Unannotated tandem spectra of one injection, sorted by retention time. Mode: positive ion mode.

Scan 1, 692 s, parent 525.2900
```
77.0269 <2>
102.0912 <3>
107.9665 <20>
157.0828 <8>
220.9337 <4>
232.9274 <3>
250.9383 <2>
288.9206 <15>
392.8553 <7>
399.8601 <3>
416.8480 <4>
433.8366 <3>
455.1605 <2>
479.7965 <3>
525.2860 <100>
```

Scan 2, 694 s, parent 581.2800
```
90.9772 <3>
92.0389 <4>
107.9669 <11>
114.9366 <2>
142.8375 <3>
277.7533 <2>
350.8888 <4>
466.8214 <24>
467.8233 <3>
473.1225 <5>
484.8280 <3>
491.1335 <24>
492.1384 <4>
492.8072 <3>
581.2758 <100>
```

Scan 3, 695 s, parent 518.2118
```
107.9668 <77>
167.0553 <10>
249.9173 <10>
267.9275 <64>
285.9399 <15>
290.9455 <11>
299.0604 <33>
353.1267 <9>
374.8487 <9>
377.1898 <21>
392.8578 <15>
395.2022 <18>
404.8523 <12>
404.9696 <16>
457.1568 <23>
475.1680 <100>
476.1698 <17>
518.2079 <32>
```

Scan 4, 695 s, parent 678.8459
```
118.0862 <14>
130.0859 <100>
136.0756 <16>
156.1376 <24>
184.1326 <28>
285.1535 <10>
293.1482 <13>
337.1682 <14>
355.1775 <38>
420.2234 <12>
448.2263 <20>
449.2238 <4>
466.2460 <16>
535.2684 <15>
553.2751 <18>
554.2790 <8>
560.2704 <5>
585.1826 <5>
```

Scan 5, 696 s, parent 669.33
```
66.9483 <4>
86.0967 <5>
107.9668 <12>
140.0875 <5>
162.0099 <5>
345.9977 <5>
492.8346 <6>
511.8097 <6>
539.8224 <6>
647.6631 <5>
669.3275 <100>
```

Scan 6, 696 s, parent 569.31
```
92.0396 <5>
107.9668 <13>
184.0723 <3>
350.8914 <3>
438.8330 <2>
454.8261 <8>
459.8086 <3>
460.8076 <3>
461.8161 <3>
464.9355 <2>
476.8100 <3>
477.8127 <2>
483.8167 <8>
494.8186 <15>
495.8239 <3>
496.8156 <3>
506.8174 <7>
569.3123 <100>
```

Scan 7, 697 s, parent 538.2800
```
90.9771 <18>
104.1071 <61>
107.9668 <55>
167.0546 <8>
184.0727 <100>
220.9330 <8>
282.9040 <49>
299.0605 <32>
300.0607 <19>
300.9148 <29>
301.0573 <6>
350.8905 <7>
362.8849 <6>
382.8688 <7>
421.8366 <7>
428.8447 <9>
446.8564 <6>
452.8228 <18>
```

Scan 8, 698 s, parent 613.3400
```
107.9668 <70>
129.1199 <6>
239.0938 <6>
288.9212 <10>
299.8951 <5>
317.9044 <7>
355.0689 <8>
356.0688 <9>
357.0680 <10>
368.8697 <5>
436.9365 <6>
446.8407 <10>
541.7736 <7>
566.7771 <9>
613.3372 <100>
```

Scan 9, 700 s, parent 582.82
```
55.0173 <3>
107.9666 <13>
282.9016 <8>
291.1651 <4>
300.9141 <4>
362.8813 <4>
403.1407 <4>
448.8079 <5>
457.8598 <4>
466.8198 <26>
581.2739 <100>
```

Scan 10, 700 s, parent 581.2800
```
60.9979 <2>
107.9665 <5>
136.8654 <2>
282.9040 <4>
300.9162 <3>
308.9623 <2>
353.7120 <2>
421.8407 <4>
466.8226 <18>
475.2123 <2>
484.8181 <2>
488.8026 <3>
492.8068 <3>
506.8208 <3>
581.2746 <100>
```

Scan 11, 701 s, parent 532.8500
```
73.0289 <17>
89.0600 <4>
107.9667 <11>
133.0852 <7>
195.0018 <3>
377.1910 <10>
378.1935 <4>
395.2019 <3>
402.8451 <12>
425.1353 <2>
428.8358 <8>
430.8445 <2>
457.1589 <16>
458.1656 <2>
475.1686 <100>
476.1720 <25>
491.1340 <4>
497.4440 <2>
```

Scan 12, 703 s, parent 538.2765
```
86.0965 <6>
90.9770 <4>
104.1070 <100>
105.1104 <5>
107.9668 <7>
116.0706 <5>
184.0726 <79>
185.0764 <5>
282.9038 <8>
299.0602 <4>
300.0611 <3>
300.9150 <5>
323.9301 <3>
421.8400 <3>
506.2480 <4>
520.2643 <7>
538.2738 <32>
```

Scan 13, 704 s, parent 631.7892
```
107.9667 <13>
267.1690 <11>
308.1951 <71>
309.1991 <12>
336.1906 <34>
350.8905 <8>
491.2848 <36>
492.2899 <15>
500.7997 <8>
556.7887 <10>
560.2579 <19>
560.7581 <10>
566.7838 <10>
583.2604 <17>
583.7631 <8>
622.7839 <9>
623.2768 <11>
631.7870 <100>
```

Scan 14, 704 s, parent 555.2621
```
107.9668 <37>
267.1697 <32>
288.9196 <24>
350.8913 <33>
362.8845 <62>
380.8938 <43>
402.1998 <22>
416.1964 <40>
426.8267 <23>
444.8393 <48>
474.8325 <21>
483.7327 <58>
484.2312 <21>
492.8442 <19>
506.7348 <39>
507.2360 <22>
546.7535 <17>
555.2606 <100>
```

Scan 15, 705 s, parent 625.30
```
107.9664 <8>
128.1070 <5>
267.1685 <3>
299.2543 <2>
340.3333 <2>
350.8902 <3>
412.8596 <2>
430.8700 <2>
466.8253 <2>
474.8324 <3>
485.4395 <2>
505.7897 <6>
513.8052 <2>
533.7787 <2>
550.7772 <2>
551.7900 <6>
562.7657 <3>
625.2971 <100>
```

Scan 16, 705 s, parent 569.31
```
92.0460 <4>
107.9671 <13>
288.9214 <2>
317.9032 <3>
397.8530 <2>
426.8336 <3>
438.8307 <3>
454.8277 <8>
460.8088 <2>
464.9357 <3>
476.8073 <4>
478.8240 <2>
483.8095 <3>
494.8188 <15>
498.7998 <2>
501.8269 <3>
506.8145 <3>
569.3126 <100>
```

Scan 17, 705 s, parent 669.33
```
51.0790 <21>
62.0578 <21>
70.0658 <21>
88.9661 <25>
92.0467 <50>
107.9670 <100>
125.0914 <25>
161.8145 <26>
300.9125 <26>
359.0239 <30>
509.1748 <30>
511.8076 <42>
```

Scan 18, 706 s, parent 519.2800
```
90.9768 <7>
92.0463 <7>
107.9667 <100>
167.0544 <16>
249.9181 <6>
267.9271 <65>
282.9038 <6>
285.9380 <13>
290.9432 <16>
299.0601 <39>
300.0607 <12>
350.8897 <21>
374.8481 <11>
392.8578 <21>
404.8490 <11>
404.9662 <23>
451.8402 <5>
519.2743 <32>
```

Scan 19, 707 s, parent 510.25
```
58.0658 <22>
90.9772 <6>
107.9668 <100>
220.9341 <22>
232.9276 <14>
267.1585 <5>
282.9038 <36>
288.9211 <31>
299.8931 <12>
300.9142 <25>
317.9047 <11>
344.8717 <10>
362.8876 <24>
380.8945 <12>
403.1494 <4>
419.8395 <10>
428.8398 <12>
446.8542 <4>
```

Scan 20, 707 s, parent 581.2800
```
92.0396 <10>
107.9669 <13>
280.7440 <2>
282.9031 <3>
300.9151 <6>
421.8395 <5>
449.8209 <3>
466.8189 <23>
484.8303 <4>
581.2748 <100>
```

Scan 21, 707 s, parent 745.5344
```
92.0391 <17>
100.8728 <3>
102.0914 <68>
123.1159 <5>
184.1694 <6>
254.9673 <3>
292.0055 <3>
302.1945 <18>
362.2677 <55>
363.2726 <6>
416.0380 <3>
444.3468 <3>
454.6659 <3>
467.3475 <4>
507.2836 <3>
508.0117 <3>
532.8192 <3>
745.5308 <100>
```

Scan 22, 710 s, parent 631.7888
```
107.9668 <15>
267.1686 <12>
308.1956 <71>
309.1985 <11>
336.1909 <38>
350.8907 <9>
362.8828 <8>
491.2835 <35>
492.2864 <11>
500.8011 <9>
556.7888 <11>
560.2595 <15>
560.7590 <9>
583.2601 <13>
583.7618 <9>
622.7799 <10>
623.2820 <15>
631.7880 <100>
```

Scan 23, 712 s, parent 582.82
```
99.0351 <4>
107.9670 <15>
142.0544 <3>
184.0720 <5>
210.9293 <3>
213.0719 <5>
266.9907 <3>
282.9037 <6>
466.8212 <27>
467.8199 <5>
492.8259 <5>
525.1369 <4>
581.2757 <100>
```

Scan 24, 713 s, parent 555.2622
```
107.9668 <47>
232.9277 <18>
267.1696 <17>
282.9033 <17>
288.9204 <29>
350.8917 <44>
362.8839 <62>
380.8951 <50>
385.8996 <17>
402.2001 <17>
416.8447 <28>
426.8286 <34>
444.8396 <68>
474.8317 <43>
483.7316 <19>
492.8420 <27>
506.7346 <17>
555.2604 <100>
```

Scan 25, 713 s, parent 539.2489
```
107.9669 <14>
282.9037 <10>
294.1801 <23>
300.9142 <7>
322.1744 <10>
386.1883 <6>
400.1840 <9>
409.1901 <8>
466.6984 <11>
467.7191 <23>
468.2208 <14>
477.2686 <10>
490.7208 <17>
491.2219 <10>
530.2445 <7>
530.7397 <7>
537.2499 <27>
539.2479 <100>
```

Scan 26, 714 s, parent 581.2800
```
60.9100 <2>
60.9664 <2>
72.0907 <2>
82.0696 <2>
107.9668 <5>
184.0723 <3>
205.8147 <2>
282.9040 <3>
309.8082 <3>
310.8173 <2>
421.8387 <3>
449.8354 <3>
451.6670 <3>
466.8198 <25>
484.8304 <3>
492.8163 <3>
562.8023 <2>
581.2742 <100>
```

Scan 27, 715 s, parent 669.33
```
57.9277 <4>
77.0399 <5>
107.9668 <6>
281.3426 <5>
396.7117 <6>
474.8275 <7>
511.8093 <11>
645.8942 <7>
669.3253 <100>
```

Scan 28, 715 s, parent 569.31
```
107.9667 <14>
158.1403 <2>
299.8939 <2>
350.8925 <3>
408.8440 <2>
434.3091 <2>
438.8282 <3>
454.8254 <2>
459.8031 <3>
460.8058 <2>
463.8076 <2>
479.8585 <2>
483.8099 <3>
494.8219 <16>
495.8217 <8>
506.8161 <3>
567.7993 <2>
569.3127 <100>
```

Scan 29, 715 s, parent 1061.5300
```
219.1362 <1>
318.0663 <1>
499.2529 <11>
500.2557 <1>
570.8643 <1>
585.2609 <8>
586.2676 <4>
719.7237 <1>
1044.5203 <1>
1061.5243 <100>
```

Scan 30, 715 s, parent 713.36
```
107.9667 <11>
153.0785 <7>
298.7101 <9>
472.4360 <8>
558.8497 <9>
713.3511 <100>
```

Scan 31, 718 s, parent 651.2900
```
92.0461 <16>
107.9668 <10>
155.0108 <5>
173.0197 <4>
227.0417 <3>
325.2721 <100>
326.2753 <22>
350.8922 <13>
470.0907 <3>
480.8478 <3>
488.8043 <3>
496.8109 <3>
497.8340 <5>
502.7982 <4>
535.7919 <12>
536.7855 <4>
553.8069 <4>
563.7819 <5>
```

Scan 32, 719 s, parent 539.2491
```
294.1798 <24>
295.1826 <4>
322.1746 <10>
386.1877 <7>
400.1848 <13>
400.6846 <8>
409.1899 <9>
467.7190 <21>
468.2203 <12>
468.7218 <4>
477.2691 <13>
490.7213 <21>
491.2228 <11>
530.2422 <6>
530.7408 <8>
531.2392 <4>
537.2509 <6>
539.2480 <100>
```

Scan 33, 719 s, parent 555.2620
```
107.9667 <13>
308.1954 <10>
350.8902 <13>
362.8844 <21>
380.8946 <17>
395.1940 <10>
409.1910 <10>
426.8276 <9>
444.8393 <16>
474.7285 <10>
474.8307 <10>
476.7239 <12>
477.2260 <7>
492.8423 <8>
540.2571 <11>
546.2559 <20>
546.7581 <14>
555.2610 <100>
```

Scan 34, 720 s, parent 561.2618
```
107.9668 <23>
288.9202 <16>
311.2558 <11>
350.8901 <14>
452.8206 <12>
480.7251 <17>
481.2265 <11>
503.7305 <20>
504.2329 <17>
539.2488 <30>
539.7482 <24>
543.7500 <14>
546.2568 <44>
546.7549 <28>
552.2551 <100>
552.7565 <68>
553.2599 <27>
561.2627 <30>
```

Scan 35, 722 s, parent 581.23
```
92.0463 <13>
107.9668 <26>
184.0724 <6>
213.0725 <11>
282.9038 <11>
360.8811 <8>
378.8886 <8>
414.0965 <9>
421.8440 <10>
432.1050 <8>
451.6660 <100>
452.1679 <37>
452.6708 <9>
466.8209 <46>
489.2363 <20>
489.7982 <7>
490.2388 <6>
506.8162 <11>
```

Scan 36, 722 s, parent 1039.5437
```
253.1531 <53>
267.1693 <46>
279.1334 <22>
285.1538 <18>
294.1803 <38>
322.1748 <79>
340.1840 <22>
419.2270 <40>
420.2235 <39>
433.2411 <25>
437.2361 <20>
448.2184 <52>
451.2527 <19>
477.2691 <100>
478.2708 <27>
546.2540 <23>
592.3342 <38>
849.4081 <18>
```

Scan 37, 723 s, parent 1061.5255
```
92.0392 <2>
127.0823 <1>
327.9951 <1>
499.2508 <33>
500.2517 <7>
585.2621 <35>
586.2672 <10>
1061.5229 <100>
```

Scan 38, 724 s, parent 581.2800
```
107.9667 <10>
213.0718 <2>
282.9052 <4>
360.8806 <3>
396.2509 <2>
410.0063 <3>
414.0938 <5>
421.8397 <3>
428.8495 <3>
451.6663 <33>
452.1658 <16>
452.6664 <4>
466.8186 <23>
489.2351 <3>
499.2875 <2>
546.2562 <3>
558.2202 <3>
581.2758 <100>
```

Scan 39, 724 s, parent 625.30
```
107.9673 <13>
128.1065 <2>
206.1018 <2>
299.2573 <2>
350.8912 <2>
362.2397 <2>
412.8608 <3>
430.8750 <3>
474.8327 <2>
512.7761 <2>
513.8086 <3>
514.8099 <2>
539.2493 <3>
544.7631 <2>
550.7780 <2>
551.7990 <3>
562.7721 <3>
625.3005 <100>
```

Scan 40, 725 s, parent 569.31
```
107.9668 <19>
138.9060 <2>
300.9152 <2>
350.8924 <3>
438.8292 <3>
457.3108 <2>
459.8061 <3>
471.0862 <2>
481.8094 <3>
482.7979 <3>
483.8177 <2>
494.8210 <12>
495.8268 <2>
496.8128 <3>
497.2404 <2>
505.1371 <3>
506.8190 <9>
569.3136 <100>
```

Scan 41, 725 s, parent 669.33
```
56.9659 <5>
92.0388 <12>
107.9668 <23>
136.9139 <5>
187.9245 <6>
227.7956 <6>
492.8410 <7>
508.6759 <7>
669.3263 <100>
```

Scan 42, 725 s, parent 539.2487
```
294.1799 <25>
295.1829 <4>
322.1744 <10>
386.1875 <7>
386.6890 <5>
400.1848 <14>
400.6832 <8>
409.1903 <8>
409.6930 <5>
467.7209 <24>
468.2223 <12>
477.2689 <12>
490.7215 <17>
491.2231 <12>
530.2443 <5>
530.7398 <7>
537.2501 <11>
539.2479 <100>
```

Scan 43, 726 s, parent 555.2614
```
107.9670 <18>
308.1960 <21>
350.8913 <16>
362.8843 <25>
380.8950 <21>
426.8299 <13>
444.8376 <22>
469.0334 <17>
474.7270 <24>
474.8295 <13>
475.2291 <13>
491.2806 <12>
497.7302 <18>
498.2309 <13>
546.2556 <100>
546.7573 <70>
547.2579 <25>
555.2595 <38>
```

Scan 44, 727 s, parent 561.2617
```
92.0458 <17>
107.9668 <56>
220.9340 <21>
288.9204 <42>
305.9104 <14>
311.2579 <63>
350.8891 <40>
434.8144 <13>
451.8306 <29>
452.8250 <48>
539.7510 <31>
546.2566 <60>
546.7549 <34>
547.2578 <40>
552.2548 <45>
552.7557 <41>
553.2528 <65>
561.2581 <100>
```

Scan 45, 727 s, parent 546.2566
```
107.9669 <24>
213.0726 <9>
308.1962 <19>
317.9046 <13>
334.8943 <9>
336.1895 <11>
347.1223 <26>
407.1920 <13>
416.1978 <8>
416.8364 <14>
454.8264 <37>
472.8344 <11>
474.7271 <14>
475.2276 <12>
476.8107 <11>
497.7291 <17>
498.2301 <9>
546.2551 <100>
```

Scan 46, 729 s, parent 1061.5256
```
86.0966 <11>
120.0799 <8>
236.1329 <5>
325.0454 <6>
430.9291 <6>
432.8869 <6>
499.2510 <100>
500.2545 <23>
585.2613 <65>
1059.0775 <7>
```

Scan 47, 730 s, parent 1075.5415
```
92.0468 <6>
110.0712 <2>
279.1412 <7>
307.1353 <7>
308.1930 <2>
325.1459 <3>
330.1774 <13>
358.1739 <3>
442.2034 <9>
487.2804 <3>
488.2086 <12>
513.2663 <100>
514.2677 <32>
585.2623 <51>
586.2650 <13>
```

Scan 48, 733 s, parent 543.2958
```
84.0810 <9>
86.0966 <5>
128.1066 <18>
130.0859 <100>
131.0893 <6>
136.0752 <28>
156.1013 <21>
171.1119 <4>
199.1069 <5>
243.1328 <5>
249.1586 <7>
267.1690 <26>
268.1723 <4>
285.1543 <4>
293.1479 <6>
354.2007 <5>
420.2216 <6>
448.2172 <13>
```

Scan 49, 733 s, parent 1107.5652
```
265.1147 <4>
279.1417 <8>
289.1513 <2>
307.1362 <12>
315.1303 <4>
346.1717 <2>
376.1826 <2>
412.1452 <6>
442.2041 <18>
443.2077 <3>
501.2651 <8>
502.2687 <2>
513.2664 <4>
531.2767 <56>
532.2800 <15>
582.2537 <3>
599.2773 <100>
600.2803 <28>
```

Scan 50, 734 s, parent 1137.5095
```
295.1053 <9>
313.1169 <13>
321.0854 <7>
335.0900 <31>
339.0956 <14>
391.1637 <7>
414.0950 <39>
415.0947 <7>
432.1060 <44>
455.1219 <11>
503.2517 <43>
504.2555 <10>
583.2158 <9>
584.2017 <22>
601.2267 <100>
602.2302 <26>
610.1805 <12>
627.2061 <19>
```

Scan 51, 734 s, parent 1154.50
```
295.1058 <8>
313.1165 <13>
321.0855 <6>
335.0896 <29>
339.0958 <15>
391.1640 <7>
414.0950 <36>
415.0935 <7>
432.1057 <42>
455.1208 <11>
503.2516 <45>
504.2542 <10>
583.2145 <9>
584.2015 <23>
601.2266 <100>
602.2298 <28>
610.1796 <10>
627.2062 <22>
```

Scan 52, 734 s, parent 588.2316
```
350.8906 <4>
371.6573 <4>
414.0953 <10>
432.1056 <12>
449.6701 <4>
458.6736 <100>
459.1748 <56>
459.6759 <18>
460.1761 <5>
471.6630 <7>
472.1656 <3>
503.2517 <15>
504.2531 <4>
529.2303 <3>
546.2552 <5>
565.2289 <45>
565.7305 <31>
566.2311 <10>
```

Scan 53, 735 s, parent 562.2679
```
308.1244 <5>
402.2004 <11>
402.7019 <5>
416.1978 <12>
416.6993 <7>
441.2059 <5>
483.7318 <11>
484.2336 <6>
517.2308 <4>
538.2591 <5>
538.7611 <4>
547.2628 <15>
547.7649 <9>
548.2642 <4>
553.2634 <16>
553.7639 <11>
554.2640 <7>
562.2686 <100>
```

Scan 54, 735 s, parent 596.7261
```
107.9669 <4>
371.6563 <4>
412.1451 <6>
414.0952 <9>
432.1050 <10>
458.6736 <100>
459.1752 <56>
459.6760 <17>
471.6635 <5>
472.1652 <4>
491.2500 <11>
503.2516 <12>
546.2555 <21>
546.7576 <17>
547.2569 <5>
565.2291 <51>
565.7305 <34>
566.2319 <13>
```

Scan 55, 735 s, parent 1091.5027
```
295.1066 <10>
313.1159 <21>
321.0865 <10>
335.0895 <47>
339.0967 <22>
391.1639 <11>
414.0950 <54>
415.0854 <13>
432.1058 <59>
455.1207 <12>
503.2516 <47>
504.2558 <11>
529.2388 <10>
583.2156 <11>
584.2022 <25>
601.2275 <100>
602.2307 <24>
627.2020 <19>
```

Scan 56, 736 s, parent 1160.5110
```
330.0345 <7>
436.0765 <37>
437.0798 <9>
454.0876 <29>
455.0848 <7>
487.2871 <39>
488.2082 <11>
488.2886 <12>
503.2508 <26>
504.2570 <10>
513.2692 <100>
514.2742 <20>
525.2333 <16>
526.2349 <6>
585.2617 <62>
586.2655 <16>
601.2294 <10>
1075.5414 <7>
```

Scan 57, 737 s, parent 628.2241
```
371.6578 <6>
414.0942 <6>
432.1061 <7>
458.6734 <100>
459.1749 <53>
459.6779 <30>
460.1807 <11>
460.6745 <4>
471.6629 <6>
503.2513 <10>
504.2536 <3>
546.2559 <4>
550.2237 <3>
565.2286 <92>
565.7300 <62>
566.2341 <49>
566.7364 <21>
567.2382 <8>
```

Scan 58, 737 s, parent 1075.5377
```
279.1411 <3>
289.1511 <2>
307.1358 <7>
308.1949 <4>
325.1461 <5>
330.1768 <11>
358.1727 <5>
442.2035 <10>
487.2867 <3>
488.2094 <14>
489.2112 <2>
513.2658 <100>
514.2691 <27>
568.2386 <3>
585.2616 <50>
586.2642 <15>
```

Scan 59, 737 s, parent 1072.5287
```
546.2553 <100>
546.7567 <62>
547.2582 <21>
601.2271 <6>
829.4401 <8>
830.4440 <8>
880.4509 <8>
881.4496 <12>
882.4440 <10>
898.4627 <51>
899.4655 <66>
900.4680 <24>
1036.5348 <7>
1037.5347 <10>
1053.5568 <15>
1054.5605 <21>
1055.5621 <9>
1072.5317 <28>
```

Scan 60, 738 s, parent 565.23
```
308.1953 <4>
403.2039 <2>
407.1921 <4>
417.1975 <2>
474.7268 <9>
475.2214 <2>
484.7352 <3>
491.2867 <3>
497.7289 <10>
531.2781 <3>
537.2501 <5>
537.7486 <3>
546.2554 <100>
546.7570 <21>
548.2658 <4>
554.2663 <5>
554.7701 <2>
563.2715 <27>
```

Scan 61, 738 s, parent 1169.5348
```
491.2526 <31>
492.2525 <9>
641.2205 <7>
704.3611 <2>
772.0570 <2>
800.4893 <2>
880.4106 <4>
881.4055 <2>
1075.5228 <3>
1077.5426 <2>
1091.4973 <9>
1092.5056 <6>
1093.5190 <100>
1094.5244 <61>
1095.5002 <2>
1113.4775 <3>
1123.5352 <21>
1124.5420 <16>
```

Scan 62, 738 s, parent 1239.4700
```
627.2032 <3>
916.3377 <14>
917.3485 <7>
1075.5529 <3>
1091.5042 <100>
1092.5073 <67>
1093.5142 <6>
1113.4902 <8>
1114.4669 <4>
1129.4497 <60>
1130.4545 <46>
1131.4589 <16>
1193.4489 <3>
```

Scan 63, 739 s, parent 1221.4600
```
916.3416 <23>
917.3424 <10>
1075.5465 <3>
1076.5295 <3>
1091.5052 <60>
1092.5055 <11>
1113.4744 <7>
1129.4513 <100>
1130.4536 <62>
1131.4570 <7>
1175.0791 <2>
```

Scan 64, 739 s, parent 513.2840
```
107.9669 <45>
136.0748 <15>
282.9032 <44>
299.8944 <22>
300.9138 <21>
317.9051 <20>
338.8985 <41>
356.9084 <100>
362.8852 <21>
379.9250 <20>
380.8939 <17>
398.8331 <20>
416.8426 <23>
426.8261 <33>
444.8372 <44>
451.0227 <32>
469.0338 <95>
492.0513 <20>
```

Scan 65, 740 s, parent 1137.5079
```
414.0939 <3>
432.1047 <4>
491.2507 <4>
503.2517 <11>
504.2549 <3>
584.1995 <3>
601.2266 <100>
602.2302 <28>
627.2055 <55>
628.2084 <14>
867.3870 <6>
868.3858 <2>
878.3934 <19>
879.3959 <8>
1091.5034 <41>
1092.5068 <28>
1093.5103 <3>
```

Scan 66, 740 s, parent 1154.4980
```
414.0963 <3>
432.1054 <4>
491.2508 <3>
503.2514 <13>
584.1985 <3>
601.2266 <100>
602.2298 <28>
610.1808 <4>
627.2054 <53>
628.2086 <13>
716.3647 <2>
867.3878 <6>
868.3885 <3>
878.3928 <20>
879.3944 <10>
1091.5033 <45>
1092.5072 <31>
1093.5132 <3>
```

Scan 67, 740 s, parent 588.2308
```
371.6578 <3>
414.0950 <10>
432.1056 <12>
449.6688 <3>
458.6734 <100>
459.1749 <52>
459.6758 <15>
460.1758 <3>
471.6624 <6>
503.2513 <14>
504.2552 <4>
546.2545 <5>
546.7554 <4>
556.7224 <3>
565.2288 <39>
565.7302 <26>
566.2318 <11>
566.7305 <3>
```

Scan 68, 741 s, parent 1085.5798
```
84.0810 <15>
130.0858 <21>
249.1587 <24>
267.1693 <83>
285.1544 <12>
293.1484 <13>
336.1902 <16>
352.2574 <13>
354.2020 <13>
380.2528 <17>
420.2231 <26>
448.2172 <100>
449.2216 <19>
467.2823 <17>
551.3169 <21>
560.2706 <16>
577.2977 <19>
714.3788 <20>
```

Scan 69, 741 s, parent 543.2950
```
84.0809 <9>
86.0966 <5>
128.1066 <19>
130.0858 <100>
131.0894 <7>
136.0751 <24>
156.1013 <23>
243.1326 <6>
249.1582 <5>
267.1690 <27>
268.1721 <5>
285.1541 <5>
293.1479 <7>
380.2525 <3>
420.2220 <6>
448.2170 <15>
449.2195 <3>
534.2904 <4>
```

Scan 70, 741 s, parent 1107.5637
```
92.0470 <2>
531.2763 <41>
532.2782 <10>
599.2775 <100>
600.2806 <27>
1107.5647 <98>
```

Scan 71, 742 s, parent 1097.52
```
92.0380 <5>
420.1129 <12>
487.2872 <61>
488.2896 <20>
497.2712 <9>
513.2682 <32>
514.2711 <4>
563.3164 <4>
605.2221 <4>
607.2442 <100>
607.3445 <3>
608.2469 <26>
633.2228 <57>
634.2238 <17>
650.3528 <4>
700.3982 <11>
726.3770 <11>
813.4121 <5>
```

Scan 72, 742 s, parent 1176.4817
```
92.0391 <5>
432.1033 <3>
434.1302 <22>
435.1295 <5>
487.2839 <4>
497.2689 <12>
503.2533 <13>
601.2271 <100>
602.2330 <26>
627.2049 <52>
628.2056 <11>
726.3331 <3>
878.3976 <24>
879.3928 <13>
1075.5304 <9>
1091.5040 <72>
1092.5051 <41>
1134.8136 <4>
```

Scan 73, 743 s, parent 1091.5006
```
414.0955 <5>
432.1061 <6>
491.2500 <4>
503.2527 <14>
504.2538 <3>
529.2368 <3>
584.2031 <4>
601.2269 <100>
602.2301 <27>
603.2294 <3>
610.1816 <5>
627.2056 <48>
628.2103 <13>
867.3907 <2>
878.3912 <13>
879.3995 <7>
1091.5104 <21>
```

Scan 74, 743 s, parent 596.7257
```
107.9668 <3>
414.0955 <8>
432.1047 <8>
449.6690 <4>
458.6736 <100>
459.1750 <48>
459.6758 <17>
460.1779 <3>
471.6626 <6>
472.1611 <3>
503.2525 <11>
504.2516 <3>
546.2554 <14>
546.7559 <10>
547.2620 <4>
565.2286 <53>
565.7307 <30>
566.2328 <13>
```

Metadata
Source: Nostoc punctiforme
MS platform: Q Exactive
Study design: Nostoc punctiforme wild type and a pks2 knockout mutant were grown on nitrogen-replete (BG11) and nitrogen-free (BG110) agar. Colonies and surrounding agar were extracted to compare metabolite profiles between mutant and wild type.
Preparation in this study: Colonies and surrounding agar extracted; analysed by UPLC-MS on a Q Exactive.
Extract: colony and surrounding agar
Genotype: wild type
Strain: ATCC 29133 (PCC 73102)
Project: Nostoc punctiforme ATCC 29133
Accession: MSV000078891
